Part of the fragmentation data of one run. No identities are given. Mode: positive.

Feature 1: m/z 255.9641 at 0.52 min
- +++, over 30%: 98.9757 / 214.9540
- ++, 5 to 30%: 181.5688

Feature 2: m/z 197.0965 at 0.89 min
- +++, over 30%: 112.0772 / 140.0736
- ++, 5 to 30%: 69.0399 / 70.0467 / 111.0739 / 113.0615 / 139.0695
- +, up to 5%: 110.0413 / 182.0706

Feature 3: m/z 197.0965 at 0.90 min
- +++, over 30%: 140.0720 / 197.0939
- ++, 5 to 30%: 139.0688 / 159.9196
- +, up to 5%: 153.1052 / 182.0659

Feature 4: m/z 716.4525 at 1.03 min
- +++, over 30%: 344.2225 / 511.9757 / 656.8728 / 658.8755

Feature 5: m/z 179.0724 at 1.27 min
- +++, over 30%: 162.0550
- ++, 5 to 30%: 93.0334 / 93.0589 / 94.0667 / 120.0425 / 134.0587 / 161.1309
- +, up to 5%: 138.0593

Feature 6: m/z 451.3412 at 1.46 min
- +++, over 30%: 341.2795 / 415.3024 / 416.3118 / 434.3176
- ++, 5 to 30%: 81.0681 / 119.0804 / 123.0799 / 158.0808 / 165.0152 / 200.1232 / 216.1782 / 231.2016 / 244.1794 / 277.1986 / 340.2682 / 390.8883
- +, up to 5%: 95.0870 / 284.2142

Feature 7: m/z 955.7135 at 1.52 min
- +++, over 30%: 434.3315 / 470.3401 / 939.6729
- ++, 5 to 30%: 452.3339 / 487.3719

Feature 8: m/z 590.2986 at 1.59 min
- +++, over 30%: 530.2697
- ++, 5 to 30%: 73.0302 / 121.0611 / 200.0748 / 309.0839 / 374.9316 / 415.2968 / 434.3285 / 490.8129 / 492.3119 / 511.2553 / 531.2757
- +, up to 5%: 416.3033 / 590.2927

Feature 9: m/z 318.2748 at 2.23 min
- +++, over 30%: 85.0279 / 257.1742
- ++, 5 to 30%: 257.9634 / 273.2251 / 318.2770
- +, up to 5%: 98.0659

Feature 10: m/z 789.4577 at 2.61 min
- +++, over 30%: 78.9751 / 207.0990 / 395.2297
- ++, 5 to 30%: 167.0697 / 301.1629 / 323.1840 / 337.1901 / 359.2037 / 398.2378 / 435.2687

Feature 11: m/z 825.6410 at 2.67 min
- +++, over 30%: 377.2977
- ++, 5 to 30%: 334.1713 / 358.2775 / 358.3235 / 359.2878 / 378.2986 / 413.0921 / 463.2064 / 778.3716 / 825.6293
- +, up to 5%: 284.2340 / 735.5721

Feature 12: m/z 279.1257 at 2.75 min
- +++, over 30%: 69.0335 / 127.1097

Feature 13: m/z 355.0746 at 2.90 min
- +++, over 30%: 73.0474 / 266.9993
- ++, 5 to 30%: 91.0536 / 104.0835 / 107.0865 / 116.0518 / 171.9707 / 217.9617

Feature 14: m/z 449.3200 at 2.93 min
- +++, over 30%: 449.3159
- ++, 5 to 30%: 73.0649 / 95.0844 / 100.1138 / 103.0752 / 104.9920 / 119.0842 / 135.0803 / 147.0803 / 179.1055 / 181.0826
- +, up to 5%: 341.0179

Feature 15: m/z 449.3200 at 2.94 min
- +++, over 30%: 449.3186
- ++, 5 to 30%: 90.0906 / 123.1154 / 133.0641 / 173.0921 / 191.1030 / 209.1142 / 297.2240 / 389.0969 / 389.2646 / 417.1833
- +, up to 5%: 261.1112 / 389.2259 / 416.0265

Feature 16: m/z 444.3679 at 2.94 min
- +++, over 30%: 373.3040 / 374.3053
- ++, 5 to 30%: 81.0708 / 94.0748 / 105.0672 / 123.0402 / 127.1404 / 157.0948 / 163.1415 / 168.0974 / 185.1279 / 192.1791 / 199.1485 / 210.1393 / 216.1832 / 227.1438 / 231.2062 / 244.2075 / 250.1797 / 307.2597 / 312.2802 / 323.2688 / 325.2682 / 341.2757 / 372.2941 / 391.3129 / 392.3163
- +, up to 5%: 120.9548

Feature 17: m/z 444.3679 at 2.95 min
- +++, over 30%: 372.2953 / 373.3031 / 391.3126
- ++, 5 to 30%: 115.0759 / 193.1163 / 194.1071 / 195.1386 / 223.0918 / 323.2650 / 341.2766 / 374.3069 / 391.7615 / 392.3189
- +, up to 5%: 69.0319 / 123.0777 / 127.1127 / 127.1424 / 129.0892 / 132.0925 / 157.0963 / 181.1196 / 249.2189 / 259.2383 / 315.1783 / 327.2247 / 390.3104 / 409.3267 / 444.3631

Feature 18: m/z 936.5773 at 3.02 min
- +++, over 30%: 936.5660
- ++, 5 to 30%: 87.0419 / 89.0612 / 163.0752 / 441.2719 / 877.0159 / 919.5355
- +, up to 5%: 579.1185

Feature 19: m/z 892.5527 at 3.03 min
- +++, over 30%: 892.5400
- ++, 5 to 30%: 538.2881 / 727.8083 / 831.4761 / 875.5148 / 876.5785
- +, up to 5%: 729.1195 / 874.4301

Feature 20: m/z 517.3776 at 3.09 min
- +++, over 30%: 517.3708
- ++, 5 to 30%: 104.1071 / 105.1085 / 117.0684 / 184.0742 / 185.0734 / 239.0879 / 351.1656 / 357.1419
- +, up to 5%: 101.0570 / 124.9975 / 187.1475 / 227.0695 / 235.1306 / 277.2144 / 308.0964

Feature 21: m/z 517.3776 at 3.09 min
- +++, over 30%: 107.0483 / 184.0733 / 185.0732 / 271.1316 / 317.0228
- ++, 5 to 30%: 69.0710 / 163.1135 / 187.0965 / 283.1515 / 349.2361 / 401.2133 / 500.3110

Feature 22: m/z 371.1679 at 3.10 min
- +++, over 30%: 85.0294 / 268.2626
- ++, 5 to 30%: 93.0677 / 108.0814 / 119.0461 / 214.1695 / 228.9883

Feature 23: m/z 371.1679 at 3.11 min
- +++, over 30%: 268.2621 / 371.1641
- ++, 5 to 30%: 85.0289 / 138.0667
- +, up to 5%: 139.1129 / 153.1302 / 185.1178 / 210.1457 / 313.2387

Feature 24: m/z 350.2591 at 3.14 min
- +++, over 30%: 115.0585 / 143.0869 / 171.1183
- ++, 5 to 30%: 87.0644 / 115.0941 / 116.0693 / 121.1001 / 171.0789 / 186.9956 / 333.2239

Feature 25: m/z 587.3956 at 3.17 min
- +++, over 30%: 368.2422 / 538.3380 / 570.3615
- ++, 5 to 30%: 89.0574 / 133.0842 / 151.1129 / 209.1882 / 273.1838 / 345.2274 / 350.2393 / 520.3267 / 526.8161 / 527.8223 / 529.1443
- +, up to 5%: 165.1255 / 368.1951 / 552.4191

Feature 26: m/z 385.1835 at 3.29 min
- +++, over 30%: 175.1140 / 385.1804
- ++, 5 to 30%: 67.0533 / 102.0946 / 133.0858 / 147.1156 / 209.1183 / 237.1100
- +, up to 5%: 107.0897

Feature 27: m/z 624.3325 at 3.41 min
- +++, over 30%: 104.1075 / 461.2004 / 483.2481 / 542.3209
- ++, 5 to 30%: 105.1127 / 158.0778 / 175.1487 / 227.1608 / 262.0836 / 439.9712 / 484.2503 / 543.3210 / 606.9703
- +, up to 5%: 73.0625 / 133.0873 / 184.0694 / 351.2159 / 542.5850 / 564.2296

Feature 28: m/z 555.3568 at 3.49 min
- +++, over 30%: 248.1674
- ++, 5 to 30%: 89.0571 / 104.9928 / 133.0858 / 155.1064 / 248.8969 / 331.2272 / 356.0785 / 371.2263 / 497.2809 / 498.2751
- +, up to 5%: 85.0993 / 177.1093 / 181.0822 / 473.3437 / 525.1950

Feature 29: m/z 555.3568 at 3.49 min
- +++, over 30%: 248.1678 / 330.1702 / 539.4110 / 555.3513
- ++, 5 to 30%: 89.0579 / 104.9919 / 105.0681 / 133.0808 / 249.1695 / 331.1706 / 342.1588 / 355.0507 / 371.2277 / 451.3670 / 473.3453 / 473.3816 / 497.2804 / 547.3065
- +, up to 5%: 523.1763

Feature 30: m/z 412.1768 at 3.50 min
- +++, over 30%: 104.9924 / 248.1672
- ++, 5 to 30%: 128.9539 / 186.9989 / 239.9290 / 249.1718 / 330.1734
- +, up to 5%: 252.0909

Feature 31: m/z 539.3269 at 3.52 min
- +++, over 30%: 71.0840 / 89.0594 / 138.1239 / 203.1048 / 281.1710 / 337.2603

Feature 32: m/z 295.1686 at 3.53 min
- +++, over 30%: 295.1653
- ++, 5 to 30%: 81.0685 / 95.0840 / 137.0584 / 137.1400 / 162.1337 / 177.1626 / 245.2234 / 263.2364

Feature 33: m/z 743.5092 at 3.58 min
- +++, over 30%: 104.1076 / 437.2039 / 518.3217
- ++, 5 to 30%: 73.0633 / 459.2502 / 519.3270
- +, up to 5%: 198.9753

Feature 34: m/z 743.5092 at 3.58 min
- +++, over 30%: 518.3210
- ++, 5 to 30%: 104.1078 / 437.2046 / 459.2438 / 519.3277 / 540.3031
- +, up to 5%: 262.0796 / 440.2628 / 571.3474 / 602.2958

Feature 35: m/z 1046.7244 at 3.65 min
- +++, over 30%: 1046.7139
- ++, 5 to 30%: 104.1066 / 492.3061 / 518.3207 / 551.3830 / 693.7239
- +, up to 5%: 459.2444 / 545.3429 / 546.3498 / 552.4278 / 599.4324 / 600.4412 / 1013.6725 / 1039.6726

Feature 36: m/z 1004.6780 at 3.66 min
- +++, over 30%: 518.3219
- ++, 5 to 30%: 104.1066 / 519.3218 / 551.3817
- +, up to 5%: 459.2515 / 460.2524 / 492.3102 / 778.4039

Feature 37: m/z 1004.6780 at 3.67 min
- +++, over 30%: 518.3212 / 1004.6674
- ++, 5 to 30%: 104.1054 / 519.3225 / 551.3830
- +, up to 5%: 459.2501 / 496.3386 / 519.0104 / 522.3435 / 528.3899 / 529.4196 / 551.9211 / 552.3810 / 975.5768 / 984.6071

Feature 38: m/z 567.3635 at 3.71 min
- +++, over 30%: 104.1068
- ++, 5 to 30%: 508.2826
- +, up to 5%: 184.0654 / 321.1767 / 376.2321

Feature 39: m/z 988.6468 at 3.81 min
- +++, over 30%: 502.2904 / 509.3329
- ++, 5 to 30%: 460.2545 / 510.3294 / 612.3638 / 620.3782 / 988.6568
- +, up to 5%: 457.2331

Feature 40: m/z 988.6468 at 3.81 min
- +++, over 30%: 502.2942 / 509.3346 / 988.6407
- ++, 5 to 30%: 480.3085 / 502.3275 / 503.2925 / 507.2758 / 510.3429 / 544.3376 / 968.8083 / 971.6724
- +, up to 5%: 978.5793

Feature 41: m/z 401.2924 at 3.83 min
- +++, over 30%: 401.2897
- ++, 5 to 30%: 401.2011

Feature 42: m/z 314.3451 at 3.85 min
- +++, over 30%: 314.3434
- ++, 5 to 30%: 71.0829 / 133.0643 / 139.1091 / 149.0957 / 166.1673 / 180.1449
- +, up to 5%: 132.0988

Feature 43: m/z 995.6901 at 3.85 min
- +++, over 30%: 509.3342
- ++, 5 to 30%: 510.3447
- +, up to 5%: 466.2936 / 487.3449 / 508.1485 / 508.3262 / 511.3637 / 853.2050

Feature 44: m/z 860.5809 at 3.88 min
- +++, over 30%: 727.5639 / 780.6140
- ++, 5 to 30%: 81.0678 / 109.0998 / 208.1383 / 213.1672 / 534.2946 / 709.5549 / 728.5754 / 745.5790 / 780.7243 / 781.6160
- +, up to 5%: 95.0867 / 199.1464 / 365.3213 / 379.2957 / 710.5528 / 763.5797 / 789.5114 / 807.5248

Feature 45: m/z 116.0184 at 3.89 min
- +++, over 30%: 84.9747 / 116.0165
- ++, 5 to 30%: 88.0214

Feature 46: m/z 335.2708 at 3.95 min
- +++, over 30%: 89.0596 / 93.0688 / 111.0465 / 195.1212
- ++, 5 to 30%: 165.1265 / 173.1348 / 197.1055 / 319.2961

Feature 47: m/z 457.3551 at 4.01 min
- +++, over 30%: 457.3486
- ++, 5 to 30%: 61.0414 / 163.1128 / 184.0698 / 191.0679 / 397.3072

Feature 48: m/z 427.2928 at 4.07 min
- +++, over 30%: 324.3249
- ++, 5 to 30%: 165.0929 / 255.1697 / 324.6892 / 325.3311 / 343.2231 / 367.2648 / 391.3655

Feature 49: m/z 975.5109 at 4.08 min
- +++, over 30%: 975.5002
- ++, 5 to 30%: 115.0764 / 553.8527 / 808.4175 / 836.5432 / 963.8181
- +, up to 5%: 841.4318

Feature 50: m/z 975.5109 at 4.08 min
- +++, over 30%: 975.5009
- ++, 5 to 30%: 359.2058
- +, up to 5%: 890.3224

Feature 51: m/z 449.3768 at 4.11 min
- +++, over 30%: 449.3708
- ++, 5 to 30%: 126.0537 / 145.0992 / 184.0701 / 205.1210 / 216.1439 / 270.1327 / 346.3081 / 389.2290 / 391.3682
- +, up to 5%: 71.0492 / 147.1006 / 191.1047 / 210.1199 / 215.1424 / 343.0117 / 389.3431 / 392.3667

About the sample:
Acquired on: 6560 Q-TOF LC/MS
Study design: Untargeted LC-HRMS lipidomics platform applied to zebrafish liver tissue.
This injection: run type: pooled QC
Data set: Lipidomics of zebrafish liver tissues
Keywords: lipidomics
